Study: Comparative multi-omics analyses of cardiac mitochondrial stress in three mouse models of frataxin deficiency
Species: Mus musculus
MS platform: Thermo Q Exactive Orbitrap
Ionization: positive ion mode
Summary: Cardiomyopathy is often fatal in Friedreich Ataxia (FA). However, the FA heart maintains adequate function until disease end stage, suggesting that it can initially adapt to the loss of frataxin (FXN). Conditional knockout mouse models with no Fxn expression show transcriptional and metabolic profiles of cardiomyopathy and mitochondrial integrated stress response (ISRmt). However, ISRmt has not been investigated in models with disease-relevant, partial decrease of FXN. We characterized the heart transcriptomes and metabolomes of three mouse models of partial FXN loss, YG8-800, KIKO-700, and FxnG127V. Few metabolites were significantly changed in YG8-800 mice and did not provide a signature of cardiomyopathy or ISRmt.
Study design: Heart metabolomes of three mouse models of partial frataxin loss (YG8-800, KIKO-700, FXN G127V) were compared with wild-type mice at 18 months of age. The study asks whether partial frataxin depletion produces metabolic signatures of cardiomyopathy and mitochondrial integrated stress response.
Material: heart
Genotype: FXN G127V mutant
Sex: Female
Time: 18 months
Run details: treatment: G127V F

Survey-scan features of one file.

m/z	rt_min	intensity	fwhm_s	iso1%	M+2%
87.044	10.65	1.6e5	17	-	-
170.058	10.65	1.4e5	15	-	-
139.087	10.65	1.2e5	23	-	-
208.075	10.65	1.1e5	27	-	-
304.176	10.65	1.0e5	20	-	-
229.067	10.65	1.0e5	14	-	-
274.092	10.65	9.6e4	11	-	-
167.082	10.65	9.5e4	415	-	-
310.114	10.65	9.4e4	8	-	-
252.144	10.65	8.6e4	32	-	-
226.050	10.65	8.3e4	10	-	-
793.206	10.65	7.6e4	6	-	-
251.185	10.65	7.6e4	415	-	-
331.129	10.65	7.0e4	29	-	-
419.075	10.65	6.8e4	7	-	-
139.018	10.67	1.4e5	21	-	-
179.064	10.67	1.1e5	29	-	-
213.160	10.67	9.1e4	34	-	-
171.138	10.67	8.9e4	24	-	-
279.093	10.67	8.6e4	28	-	-
574.095	10.67	8.1e4	10	-	-
120.056	10.67	7.2e4	418	-	-
166.054	10.67	7.0e4	10	-	-
185.092	10.67	6.5e4	30	-	-
203.114	10.69	1.4e5	11	-	-
544.104	10.69	1.3e5	10	-	-
105.074	10.69	1.1e5	15	-	-
99.055	10.69	1.0e5	418	-	-
794.132	10.69	1.0e5	7	-	-
435.053	10.69	1.0e5	7	-	-
184.097	10.69	8.7e4	28	-	-
131.163	10.69	8.5e4	34	-	-
84.081	10.69	8.1e4	32	-	-
294.061	10.69	8.0e4	14	-	-
154.050	10.69	7.7e4	42	-	-
168.077	10.69	7.4e4	24	-	-
225.196	10.69	6.9e4	23	-	-
536.166	10.69	5.8e4	26	-	-
358.197	10.69	4.9e4	15	-	-
208.061	10.69	4.4e4	6	-	-
198.124	10.71	3.1e5	13	-	-
225.072	10.71	1.4e5	27	-	-
200.023	10.71	1.2e5	71	-	-
147.056	10.71	1.1e5	6	-	-
419.088	10.71	1.0e5	6	-	-
106.086	10.71	8.9e4	18	-	-
758.222	10.71	6.5e4	33	75	-
203.223	10.71	5.8e4	20	-	-
333.086	10.71	5.5e4	15	-	-
610.184	10.71	5.1e4	13	-	-
113.035	10.71	4.4e4	32	-	-
111.092	10.71	4.0e4	10	-	-
124.087	10.73	3.5e5	62	-	-
144.077	10.73	2.8e5	11	-	-
130.046	10.73	1.9e5	9	-	-
160.133	10.73	1.7e5	29	-	-
104.107	10.73	1.6e5	28	-	-
201.054	10.73	1.4e5	11	-	-
508.106	10.73	1.1e5	6	-	-
267.077	10.73	9.0e4	17	-	-
333.177	10.73	8.7e4	12	-	-
342.140	10.73	7.9e4	22	-	-
684.203	10.73	6.0e4	23	-	-
164.067	10.73	5.7e4	18	-	-
150.091	10.73	4.3e4	14	-	-
178.050	10.73	4.0e4	22	-	-
914.146	10.75	1.9e5	10	36	-
258.076	10.75	1.2e5	9	-	-
382.172	10.75	8.2e4	12	-	-
225.054	10.75	7.4e4	12	-	-
185.022	10.75	5.5e4	12	-	-
172.097	10.75	5.5e4	26	-	-
164.144	10.75	5.2e4	35	-	-
331.111	10.75	5.1e4	5	-	-
362.166	10.75	5.0e4	6	-	-
128.082	10.75	5.0e4	20	-	-
343.165	10.75	4.9e4	9	-	-
138.092	10.75	4.7e4	16	-	-
156.138	10.75	4.0e4	16	-	-
146.060	10.75	3.9e4	22	-	-
163.087	10.75	3.5e4	27	-	-
291.119	10.77	3.4e5	18	16	-
367.121	10.77	3.0e5	11	16	-
273.108	10.77	1.7e5	16	-	-
219.098	10.77	1.5e5	15	-	-
358.164	10.77	1.4e5	16	-	-
337.197	10.77	1.1e5	15	-	-
169.986	10.77	1.0e5	14	-	-
936.129	10.77	1.0e5	7	-	-
187.072	10.77	8.5e4	12	-	-
73.901	10.77	7.5e4	5	-	-
304.151	10.77	6.3e4	10	-	-
275.124	10.77	5.7e4	9	-	-
187.108	10.77	5.6e4	24	-	-
182.081	10.77	5.2e4	27	-	-
186.088	10.77	4.4e4	17	-	-
264.050	10.77	4.2e4	6	-	-
760.221	10.77	4.1e4	16	-	-
116.034	10.79	2.7e5	14	-	-
811.113	10.79	2.0e5	10	33	-
387.199	10.79	7.3e4	11	-	-
143.082	10.79	7.2e4	411	-	-
245.113	10.79	6.1e4	18	-	-
595.168	10.79	5.3e4	9	-	-
368.157	10.79	5.1e4	14	-	-
116.107	10.79	4.7e4	26	-	-
173.128	10.79	4.6e4	6	-	-
133.106	10.79	3.8e4	6	-	-
288.119	10.81	1.2e5	14	-	-
304.096	10.81	1.1e5	10	-	-
114.062	10.81	1.0e5	18	-	-
158.165	10.81	1.0e5	27	-	-
737.614	10.81	8.6e4	6	-	-
261.120	10.81	8.0e4	11	-	-
227.125	10.81	7.8e4	17	-	-
162.055	10.81	7.2e4	23	-	-
247.129	10.81	6.4e4	10	-	-
322.107	10.81	6.3e4	10	-	-
134.058	10.81	6.2e4	14	-	-
296.023	10.81	6.1e4	7	-	-
162.076	10.81	5.3e4	23	-	-
122.086	10.81	4.7e4	9	-	-
154.005	10.81	3.6e4	21	-	-
126.092	10.81	3.3e4	9	-	-
161.129	10.83	3.0e5	16	-	-
349.118	10.83	2.0e5	18	-	-
73.788	10.83	1.9e5	11	-	-
170.092	10.83	1.3e5	28	-	-
233.113	10.83	1.3e5	10	-	-
329.149	10.83	9.7e4	14	-	-
298.151	10.83	9.5e4	10	-	-
157.061	10.83	9.5e4	11	-	-
73.901	10.83	9.5e4	9	-	-
351.535	10.83	7.8e4	11	-	-
683.090	10.83	6.8e4	9	-	-
164.082	10.83	6.7e4	22	-	-
180.066	10.83	4.3e4	20	-	-
155.043	10.85	2.8e5	12	-	-
542.069	10.85	2.6e5	10	19	-
338.156	10.85	2.2e5	15	-	-
276.066	10.85	2.0e5	9	-	-
141.066	10.85	1.9e5	26	-	-
204.134	10.85	1.7e5	14	-	-
675.102	10.85	1.7e5	10	89	-
231.098	10.85	1.6e5	15	-	-
298.088	10.85	1.3e5	7	-	-
248.124	10.85	9.9e4	11	-	-
371.551	10.85	8.4e4	6	-	-
131.118	10.85	8.2e4	21	-	-
161.092	10.85	8.0e4	14	-	-
213.094	10.85	7.9e4	15	-	-
428.037	10.85	7.3e4	9	-	-
175.108	10.85	7.3e4	11	-	-
166.098	10.85	7.2e4	26	-	-
227.102	10.85	6.9e4	16	-	-
235.051	10.85	6.5e4	10	-	-
524.057	10.85	6.0e4	12	-	-
215.052	10.85	6.0e4	10	-	-
188.067	10.85	5.4e4	7	-	-
182.093	10.85	4.9e4	23	-	-
269.136	10.85	4.8e4	9	-	-
74.024	10.85	4.3e4	7	-	-
438.202	10.85	3.6e4	5	-	-
190.108	10.87	2.9e5	24	-	-
210.088	10.87	2.2e5	11	-	-
258.110	10.87	2.0e5	18	-	-
239.139	10.87	1.6e5	18	-	-
323.181	10.87	1.5e5	15	-	-
329.193	10.87	1.2e5	14	-	-
401.215	10.87	1.2e5	11	-	-
270.148	10.87	9.4e4	16	-	-
181.108	10.87	8.8e4	11	-	-
223.058	10.87	8.7e4	28	-	-
199.057	10.87	7.7e4	12	-	-
204.993	10.87	6.8e4	5	-	-
164.128	10.87	6.4e4	22	-	-
112.087	10.87	6.4e4	15	-	-
316.151	10.87	5.0e4	11	-	-
174.076	10.87	4.6e4	11	-	-
154.017	10.87	4.2e4	5	-	-
174.113	10.87	4.0e4	13	-	-
290.135	10.87	3.6e4	7	-	-
148.061	10.89	2.7e5	12	-	-
163.071	10.89	2.6e5	14	-	-
234.077	10.89	1.7e5	12	-	-
309.166	10.89	1.4e5	16	-	-
333.169	10.89	1.2e5	16	-	-
320.091	10.89	1.2e5	11	-	-
158.081	10.89	8.9e4	32	-	-
246.156	10.89	8.6e4	14	-	-
127.050	10.89	8.4e4	412	-	-
175.119	10.89	8.1e4	16	-	-
177.025	10.89	8.0e4	10	-	-
157.074	10.89	6.9e4	17	-	-
245.075	10.89	6.3e4	5	-	-
879.172	10.89	5.8e4	5	-	-
150.058	10.89	5.3e4	23	-	-
146.045	10.89	5.1e4	11	-	-
708.080	10.89	4.9e4	6	-	-
172.072	10.89	4.7e4	16	-	-
211.097	10.89	4.0e4	11	-	-
180.087	10.89	3.7e4	7	-	-
167.093	10.89	3.4e4	29	-	-
365.106	10.91	2.9e5	10	-	-
238.045	10.91	2.7e5	7	-	-
150.076	10.91	2.5e5	12	-	-
269.115	10.91	1.7e5	11	-	-
198.011	10.91	1.6e5	18	-	-
249.096	10.91	1.2e5	9	-	-
110.071	10.91	1.2e5	22	-	-
244.166	10.91	1.1e5	18	-	-
76.041	10.91	1.0e5	11	-	-
346.161	10.91	5.1e4	15	-	-
118.065	10.91	5.1e4	24	-	-
538.226	10.91	4.7e4	11	-	-
301.187	10.91	4.1e4	7	-	-
144.139	10.91	3.1e4	7	-	-
272.172	10.93	1.9e5	11	-	-
76.042	10.93	5.5e4	12	-	-
200.008	10.93	4.7e4	14	-	-
166.054	10.93	4.6e4	7	-	-
155.118	10.93	4.3e4	18	-	-
218.114	10.93	3.9e4	16	-	-
156.984	10.93	3.7e4	11	-	-
124.024	10.93	3.6e4	12	-	-
179.082	10.93	3.2e4	15	-	-
637.136	10.96	2.0e5	6	-	-
176.092	10.96	1.7e5	35	-	-
359.193	10.96	1.6e5	12	-	-
392.034	10.96	1.1e5	7	-	-
495.068	10.96	1.0e5	5	-	-
323.145	10.96	7.6e4	11	-	-
214.059	10.96	7.4e4	5	-	-
241.228	10.96	6.8e4	51	-	-
302.135	10.96	6.4e4	13	-	-
241.155	10.96	5.4e4	23	-	-
473.120	10.96	4.9e4	9	-	-
146.118	10.96	4.5e4	24	-	-
159.100	10.96	4.1e4	13	-	-
141.102	10.96	3.7e4	11	-	-
188.092	10.96	3.5e4	11	-	-
537.223	10.98	2.1e5	12	-	-
176.093	10.98	2.0e5	15	-	-
250.093	10.98	1.8e5	18	-	-
114.055	10.98	1.5e5	23	-	-
88.039	10.98	1.1e5	22	-	-
491.060	10.98	8.9e4	6	-	-
359.156	10.98	8.3e4	11	-	-
159.069	10.98	7.9e4	5	-	-
114.071	10.98	7.9e4	18	-	-
213.051	10.98	7.5e4	10	-	-
475.083	10.98	6.9e4	5	-	-
262.142	10.98	5.3e4	9	-	-
362.102	10.98	4.4e4	6	-	-
199.108	10.98	4.3e4	16	-	-
332.146	10.98	3.8e4	10	-	-
760.221	10.98	3.8e4	9	-	-
717.116	11.00	2.8e5	19	-	-
563.127	11.00	1.2e5	6	-	-
130.098	11.00	1.0e5	15	-	-
688.115	11.00	9.5e4	7	-	-
298.097	11.00	7.4e4	12	-	-
387.190	11.00	7.2e4	10	-	-
165.114	11.00	6.4e4	13	-	-
545.149	11.00	5.9e4	4	-	-
199.039	11.00	5.7e4	45	-	-
373.172	11.00	4.6e4	13	-	-
84.057	11.00	4.3e4	13	-	-
153.139	11.00	3.8e4	8	-	-
461.130	11.00	3.6e4	6	-	-
351.199	11.02	2.0e5	13	-	-
164.092	11.02	1.3e5	16	-	-
333.570	11.02	1.2e5	5	-	-
133.097	11.02	1.1e5	16	-	-
164.074	11.02	9.3e4	17	-	-
142.050	11.02	7.6e4	37	-	-
98.983	11.02	4.6e4	12	-	-
541.148	11.04	1.2e5	13	-	-
70.065	11.04	1.1e5	16	-	-
427.044	11.04	1.0e5	16	-	-
733.081	11.04	9.0e4	7	-	-
160.074	11.04	8.8e4	11	-	-
523.166	11.06	1.7e5	12	-	-
176.114	11.06	1.1e5	6	-	-
348.118	11.06	5.6e4	6	-	-
119.035	11.06	4.7e4	11	-	-
416.373	11.06	4.5e4	27	-	-
176.095	11.08	2.8e5	16	-	-
115.087	11.08	2.4e5	23	-	-
348.099	11.08	2.0e5	16	-	-
275.124	11.08	1.3e5	13	-	-
159.070	11.08	8.3e4	15	-	-
174.076	11.08	4.6e4	8	-	-
77.347	11.08	3.3e4	7	-	-
220.082	11.10	2.5e5	18	-	-
74.013	11.10	1.2e5	15	-	-
252.108	11.10	1.0e5	27	-	-
158.093	11.10	9.6e4	15	-	-
137.059	11.10	8.5e4	33	-	-
160.062	11.10	6.3e4	12	-	-
77.234	11.10	5.5e4	11	-	-
178.072	11.10	5.4e4	17	-	-
114.074	11.10	4.6e4	6	-	-
176.082	11.10	4.5e4	8	-	-
74.012	11.10	4.5e4	16	-	-
97.028	11.12	2.1e5	15	-	-
87.016	11.12	1.8e5	16	-	-
77.236	11.12	1.6e5	13	-	-
204.087	11.12	9.1e4	15	-	-
430.061	11.12	7.0e4	18	-	-
487.065	11.12	6.5e4	15	-	-
202.071	11.12	5.1e4	17	-	-
165.103	11.12	4.6e4	18	-	-
870.229	11.12	4.3e4	10	-	-
184.062	11.14	2.4e5	8	-	-
166.026	11.14	2.1e5	13	-	-
251.070	11.14	2.1e5	13	-	-
167.118	11.14	4.1e4	10	-	-
185.071	11.16	2.7e5	13	-	-
125.000	11.16	2.4e5	13	-	-
635.138	11.16	2.0e5	13	26	-
238.092	11.16	2.0e5	17	-	-
140.011	11.16	1.3e5	11	-	-
359.169	11.16	8.9e4	11	-	-
482.198	11.16	4.6e4	4	-	-
386.027	11.16	4.3e4	15	-	-
191.082	11.16	3.8e4	18	-	-
98.984	11.18	1.1e5	16	-	-
195.123	11.18	1.0e5	413	-	-
718.118	11.18	7.4e4	17	-	-
982.201	11.18	6.2e4	11	-	-
252.054	11.18	5.1e4	8	-	-
684.203	11.18	5.0e4	11	-	-
259.190	11.18	4.8e4	12	-	-
878.200	11.20	1.5e5	10	31	-
114.062	11.20	7.0e4	9	-	-
457.169	11.20	6.8e4	17	-	-
536.166	11.20	4.5e4	11	-	-
849.198	11.20	3.9e4	8	-	-
76.020	11.20	3.1e4	12	-	-
389.346	11.22	1.4e5	88	-	-
219.098	11.22	6.5e4	9	-	-
305.102	11.22	5.5e4	10	-	-
471.141	11.22	5.4e4	11	-	-
373.322	11.22	4.6e4	34	-	-
140.046	11.22	4.4e4	11	-	-
360.150	11.24	1.5e5	35	-	-
395.162	11.24	1.1e5	12	-	-
553.119	11.24	9.9e4	15	-	-
184.092	11.24	6.1e4	9	-	-
411.066	11.24	6.0e4	16	-	-
184.052	11.24	5.2e4	4	-	-
428.179	11.26	1.9e5	10	25	-
351.188	11.26	1.3e5	18	-	-
76.076	11.26	8.1e4	18	-	-
483.187	11.26	7.1e4	7	-	-
72.081	11.26	6.3e4	17	-	-
187.081	11.26	3.3e4	11	-	-
595.159	11.28	1.3e5	10	23	-
76.021	11.28	7.8e4	12	-	-
263.050	11.28	4.8e4	5	-	-
305.171	11.28	3.8e4	9	-	-
149.081	11.28	3.5e4	15	-	-
233.059	11.30	2.4e5	17	-	-
77.021	11.30	9.1e4	15	-	-
962.238	11.30	6.6e4	11	-	-
366.144	11.30	6.0e4	10	-	-
693.101	11.30	5.9e4	11	-	-
114.062	11.30	5.6e4	10	-	-
346.038	11.30	5.3e4	10	-	-
122.077	11.30	4.4e4	14	-	-
142.032	11.30	4.0e4	15	-	-
142.061	11.30	2.7e4	11	-	-
387.065	11.32	6.7e4	10	-	-
316.161	11.32	4.5e4	11	-	-
173.092	11.32	4.2e4	7	-	-
336.140	11.32	4.2e4	9	-	-
326.108	11.34	2.7e5	12	-	-
513.140	11.34	1.8e5	11	-	-
291.065	11.34	9.8e4	16	-	-
289.162	11.34	5.0e4	15	-	-
218.114	11.34	4.2e4	14	-	-
145.134	11.34	3.7e4	20	-	-
170.096	11.34	3.1e4	37	-	-
144.048	11.34	3.0e4	20	-	-
677.138	11.36	2.6e5	15	27	-
519.179	11.36	1.9e5	16	24	-
308.106	11.36	1.9e5	14	-	-
653.122	11.36	9.5e4	9	-	-
290.087	11.36	7.9e4	14	-	-
984.217	11.36	7.0e4	7	-	-
156.042	11.36	6.4e4	15	-	-
283.042	11.36	5.1e4	9	-	-
760.221	11.36	3.4e4	16	-	-
174.113	11.36	3.3e4	7	-	-
162.022	11.38	9.1e4	15	-	-
357.123	11.38	6.5e4	12	-	-
211.097	11.38	3.9e4	12	-	-
302.182	11.38	3.9e4	11	-	-
176.071	11.38	3.8e4	12	-	-
